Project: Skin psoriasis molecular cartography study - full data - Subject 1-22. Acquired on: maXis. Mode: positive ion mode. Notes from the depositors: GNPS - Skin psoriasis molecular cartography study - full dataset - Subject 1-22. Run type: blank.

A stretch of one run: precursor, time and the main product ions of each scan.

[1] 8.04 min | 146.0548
MAJOR (25-100%) at m/z 104.0441	121.9664	123.9635.
MINOR (0-25%) at m/z 103.9548	105.0411	129.0245	130.0264	133.9608	146.0547.

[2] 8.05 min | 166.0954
MAJOR (25-100%) at m/z 124.0869	166.0971.
MINOR (0-25%) at m/z 125.0906	148.0877	151.0107.

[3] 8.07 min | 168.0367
MAJOR (25-100%) at m/z 82.9436	108.9985	124.0938	125.0915	139.0931	151.0130	152.0066	152.1056.
MINOR (0-25%) at m/z 82.0231	150.0129.

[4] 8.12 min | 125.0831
MAJOR (25-100%) at m/z 125.0848.
MINOR (0-25%) at m/z 123.0577.

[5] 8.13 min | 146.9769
MAJOR (25-100%) at m/z 104.0474	123.9652	146.9790.
MINOR (0-25%) at m/z 80.9433	105.0049	105.9538	121.9668	129.0277	130.0222	133.9611.

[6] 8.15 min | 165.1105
MAJOR (25-100%) at m/z 124.0873	165.1140.
MINOR (0-25%) at m/z 80.9475	137.0752	138.0734.

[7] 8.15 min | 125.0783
MAJOR (25-100%) at m/z 97.0776.

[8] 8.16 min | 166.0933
MAJOR (25-100%) at m/z 124.0874.
MINOR (0-25%) at m/z 93.0717	109.0013	125.0691	125.0826	148.0761	151.0194	163.0898.

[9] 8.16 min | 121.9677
MAJOR (25-100%) at m/z 121.9662	122.0693	122.0956.

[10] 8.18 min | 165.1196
MAJOR (25-100%) at m/z 124.0856.
MINOR (0-25%) at m/z 125.0781	148.0838.

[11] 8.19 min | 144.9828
MAJOR (25-100%) at m/z 121.9646	131.9617	144.9846.
MINOR (0-25%) at m/z 103.9557	104.0434	123.8403	129.0305.

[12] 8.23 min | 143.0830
MAJOR (25-100%) at m/z 101.0727	143.0802.
MINOR (0-25%) at m/z 85.0372	121.9642.

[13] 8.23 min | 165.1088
MAJOR (25-100%) at m/z 124.0862.
MINOR (0-25%) at m/z 125.0789	136.0874	148.0919.

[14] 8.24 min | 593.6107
MAJOR (25-100%) at m/z 310.3081	327.3339.
MINOR (0-25%) at m/z 168.0371	211.1298	282.2828	309.3279	311.3102	311.3659	328.3573	591.4586.

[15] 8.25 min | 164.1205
MAJOR (25-100%) at m/z 124.0886	125.0719.

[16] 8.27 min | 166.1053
MAJOR (25-100%) at m/z 107.0451	124.0878	125.0889	148.0832.
MINOR (0-25%) at m/z 138.0766.

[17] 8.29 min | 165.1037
MAJOR (25-100%) at m/z 124.0856	148.0846.
MINOR (0-25%) at m/z 124.1133	125.0703	126.1225.

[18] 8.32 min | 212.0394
MAJOR (25-100%) at m/z 82.0243	152.0047	194.0148	212.0417.

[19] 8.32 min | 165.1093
MAJOR (25-100%) at m/z 124.0877.
MINOR (0-25%) at m/z 81.0452	107.0701.

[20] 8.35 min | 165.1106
MAJOR (25-100%) at m/z 124.0885	165.1138.
MINOR (0-25%) at m/z 125.0861.

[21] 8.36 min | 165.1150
MAJOR (25-100%) at m/z 124.0878	165.1110.
MINOR (0-25%) at m/z 125.0201	148.0887.

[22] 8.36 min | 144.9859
MAJOR (25-100%) at m/z 121.9659.
MINOR (0-25%) at m/z 103.9538	104.0441	122.0262	122.9654	131.9645	135.9817.

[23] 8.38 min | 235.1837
MAJOR (25-100%) at m/z 235.1802.
MINOR (0-25%) at m/z 86.1006	87.1030.

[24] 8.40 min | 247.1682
MAJOR (25-100%) at m/z 124.0868	247.1700.
MINOR (0-25%) at m/z 125.0715	125.0930	186.9581	200.1242	206.1412	207.1232.

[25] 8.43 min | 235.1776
MAJOR (25-100%) at m/z 235.1797.
MINOR (0-25%) at m/z 86.0985	86.9560	148.0071	169.0309	191.0877.

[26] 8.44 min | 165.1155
MAJOR (25-100%) at m/z 124.0862	165.1125.
MINOR (0-25%) at m/z 95.0615	125.0760	125.1133.

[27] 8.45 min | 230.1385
MAJOR (25-100%) at m/z 230.1424.
MINOR (0-25%) at m/z 191.1188	201.9724	208.9146.

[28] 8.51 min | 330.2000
MAJOR (25-100%) at m/z 165.1127	207.1227	330.2030.
MINOR (0-25%) at m/z 124.0853	180.9115	191.0154	248.8730	255.1168	259.0243	328.3080.

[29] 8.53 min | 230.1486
MAJOR (25-100%) at m/z 148.0841	172.0918	184.8862	187.1207	188.0908	189.0778	190.0835	190.8990	214.1132	228.2341.

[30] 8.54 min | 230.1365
MAJOR (25-100%) at m/z 230.1388.
MINOR (0-25%) at m/z 114.9482	190.8937	200.9702	214.1163.

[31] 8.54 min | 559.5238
MAJOR (25-100%) at m/z 559.5167.
MINOR (0-25%) at m/z 189.0742	203.0534	244.9668	253.8684	257.1852	311.2473	331.9418	355.9807	418.9925.

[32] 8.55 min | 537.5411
MAJOR (25-100%) at m/z 282.2778	537.5344.
MINOR (0-25%) at m/z 169.0294	190.9023	276.0395	281.2890	283.2799	299.3028	408.7946	489.8177.

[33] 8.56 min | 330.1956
MAJOR (25-100%) at m/z 207.1241.
MINOR (0-25%) at m/z 90.9781	140.9002	201.9654	204.1168	228.1537	270.0394	284.8141	308.8934	326.9092.

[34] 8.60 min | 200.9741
MAJOR (25-100%) at m/z 155.9716	200.9728.
MINOR (0-25%) at m/z 85.9389	141.9349	177.9556	182.9526	185.0096	187.1111.

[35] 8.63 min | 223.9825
MAJOR (25-100%) at m/z 200.9704.
MINOR (0-25%) at m/z 124.9363	137.9652	155.9705	157.9879	177.9590	179.9570	182.9574	183.9660	201.9676.

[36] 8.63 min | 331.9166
MAJOR (25-100%) at m/z 207.1245	208.1272	308.8961.
MINOR (0-25%) at m/z 150.0661	186.8840	192.9375	230.0869	231.1449	272.1808	326.9185.

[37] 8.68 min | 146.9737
MAJOR (25-100%) at m/z 87.0178	105.0463	123.9629	133.9591.
MINOR (0-25%) at m/z 121.9703.

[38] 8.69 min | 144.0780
MAJOR (25-100%) at m/z 121.9670.
MINOR (0-25%) at m/z 101.0696	103.9540	117.9810	118.9820	127.9786	135.9705	141.9806	144.0813.

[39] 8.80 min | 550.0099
MAJOR (25-100%) at m/z 115.9662	117.9567	133.9676	149.9346	151.9807	152.9799	194.9418	228.8927	308.7317	527.9881.

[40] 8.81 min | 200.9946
MAJOR (25-100%) at m/z 115.9780	149.9821	159.9681	177.9790.
MINOR (0-25%) at m/z 116.9842	146.9612	150.9734	161.9692	178.9739	179.9775.

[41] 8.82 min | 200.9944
MAJOR (25-100%) at m/z 159.9704	177.9793.
MINOR (0-25%) at m/z 115.9734	116.9747	133.9761	148.9735	157.9899	173.9950	176.0022	178.9753.

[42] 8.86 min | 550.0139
MAJOR (25-100%) at m/z 115.9605	236.9682	246.8044	248.9120	282.8882	321.9285	373.6932	478.9671	504.6753	526.9869.

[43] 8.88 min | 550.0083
MAJOR (25-100%) at m/z 115.9585	133.9684	202.9653	229.9206	232.9267	245.9517	246.9417	268.9267	282.8812	395.8510.

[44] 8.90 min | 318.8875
MAJOR (25-100%) at m/z 272.8526	273.8560	274.8499	295.8680	297.8609.
MINOR (0-25%) at m/z 216.8640	236.8314	244.8540	270.8627	295.8316.

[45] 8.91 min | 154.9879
MAJOR (25-100%) at m/z 113.9662	131.9758	141.9357	146.9968	149.9587.
MINOR (0-25%) at m/z 97.9682	113.9357	117.9574	145.1557	145.9870.

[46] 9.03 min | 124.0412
MAJOR (25-100%) at m/z 96.0519	108.9553	114.9648	124.0386.

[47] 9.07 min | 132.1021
MAJOR (25-100%) at m/z 132.1044.
MINOR (0-25%) at m/z 86.0936	97.0100	99.0140	108.9140	116.9934	121.9702.

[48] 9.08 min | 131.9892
MAJOR (25-100%) at m/z 86.0975	90.9031	113.9598.

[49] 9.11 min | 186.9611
MAJOR (25-100%) at m/z 119.9733	177.0215	181.9497.
MINOR (0-25%) at m/z 116.0034	145.1088	153.0058	158.0479	163.9649	164.9399	182.9523.

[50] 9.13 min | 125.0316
MAJOR (25-100%) at m/z 84.9602	102.9707	115.9651.

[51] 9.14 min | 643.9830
MAJOR (25-100%) at m/z 215.0883	272.8246	277.1258	301.0687	313.2050	347.9309	355.1474	485.9345	486.6875	560.1365.

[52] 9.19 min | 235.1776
MAJOR (25-100%) at m/z 86.0947	97.9928	154.9876	194.9418	206.9764.
MINOR (0-25%) at m/z 116.0015.

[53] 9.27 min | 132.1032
MAJOR (25-100%) at m/z 122.0202	132.1024.
MINOR (0-25%) at m/z 86.0946	87.0016	88.0134	99.0114.

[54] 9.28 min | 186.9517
MAJOR (25-100%) at m/z 163.9673	181.9500.
MINOR (0-25%) at m/z 97.0516	123.9510	131.9278	134.0106	145.9324	158.9627	171.1022	181.9815.

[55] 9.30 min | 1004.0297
MAJOR (25-100%) at m/z 943.9811.
MINOR (0-25%) at m/z 84.9085	376.9723	382.9348	453.1288	503.8816	507.6647	664.9956	894.9136	952.1795.

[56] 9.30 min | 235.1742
MAJOR (25-100%) at m/z 86.0961	155.9773	192.9411	210.9594	229.9980.
MINOR (0-25%) at m/z 183.9159	193.9274	195.0253	212.9511	231.9481.

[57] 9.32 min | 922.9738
MAJOR (25-100%) at m/z 565.9575	677.9745	789.9910.
MINOR (0-25%) at m/z 229.9294	247.9312	250.9099	321.9275	433.9376	678.0372	678.9772.

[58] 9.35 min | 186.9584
MAJOR (25-100%) at m/z 163.9302	180.0184	181.9492	186.9553.
MINOR (0-25%) at m/z 100.9301	114.9653	142.9664	145.9337	146.9678	159.9692.

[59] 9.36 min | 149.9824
MAJOR (25-100%) at m/z 106.0778	126.9734	146.0294.
MINOR (0-25%) at m/z 113.9631.

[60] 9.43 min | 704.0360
MAJOR (25-100%) at m/z 644.0115.
MINOR (0-25%) at m/z 80.9485	84.0832	276.0428	346.9279	358.7478	443.8177	598.7434	630.6301	645.0056.

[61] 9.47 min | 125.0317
MAJOR (25-100%) at m/z 84.9586	98.0621	102.9709	125.0311.
MINOR (0-25%) at m/z 115.9427.

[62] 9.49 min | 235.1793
MAJOR (25-100%) at m/z 86.0969	136.0069	194.9427	212.9705	212.9868.
MINOR (0-25%) at m/z 168.9955	211.2254.

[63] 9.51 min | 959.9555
MAJOR (25-100%) at m/z 959.9634.
MINOR (0-25%) at m/z 387.6871	477.9843	478.8687	613.5330	668.5493	789.9752	813.0126	858.8783	882.7284.

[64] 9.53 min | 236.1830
MAJOR (25-100%) at m/z 102.0633	143.9994	169.9339	184.9623	190.9857	212.9506	213.9308	231.9290.

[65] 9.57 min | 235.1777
MAJOR (25-100%) at m/z 86.0987	107.0791	187.9721	201.9843	212.9541	218.1131.
MINOR (0-25%) at m/z 229.9582.

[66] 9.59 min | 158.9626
MAJOR (25-100%) at m/z 97.9696	106.9901	113.9649	114.9694	117.9380	125.0023	131.9766	135.9489	141.9621	158.9600.

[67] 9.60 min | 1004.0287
MAJOR (25-100%) at m/z 943.9812.
MINOR (0-25%) at m/z 83.0226	229.9160	729.5274	743.0826	744.6442	883.9890	905.6793	944.9528	945.0260.

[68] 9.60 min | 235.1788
MAJOR (25-100%) at m/z 235.1824.
MINOR (0-25%) at m/z 99.9863	125.0342	173.0024	192.9451	193.9507	210.9559	231.9368.

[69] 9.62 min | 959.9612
MAJOR (25-100%) at m/z 959.9670.
MINOR (0-25%) at m/z 191.1849	272.9450	443.8233	508.6526	602.5910	636.2542	657.2797	904.8081.

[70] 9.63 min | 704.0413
MAJOR (25-100%) at m/z 644.0050.
MINOR (0-25%) at m/z 368.1923	533.9376	564.8913	579.9774	602.0176	643.6698	645.0255	646.0188	647.2643.

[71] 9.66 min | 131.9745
MAJOR (25-100%) at m/z 86.0961	88.0128	90.9467	113.0587	113.9567	114.9464	115.0784	131.9740.

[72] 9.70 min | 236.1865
MAJOR (25-100%) at m/z 113.9651	209.0349	213.9087	213.9387	218.0359	236.1846.

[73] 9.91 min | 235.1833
MAJOR (25-100%) at m/z 86.0969	101.0664	145.9699	159.1170	212.9593	214.9598	232.0095.

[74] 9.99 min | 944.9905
MAJOR (25-100%) at m/z 944.9951.
MINOR (0-25%) at m/z 619.7014	783.5514	842.7842.

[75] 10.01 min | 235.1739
MAJOR (25-100%) at m/z 125.0346	133.1016	173.0785	217.0385.
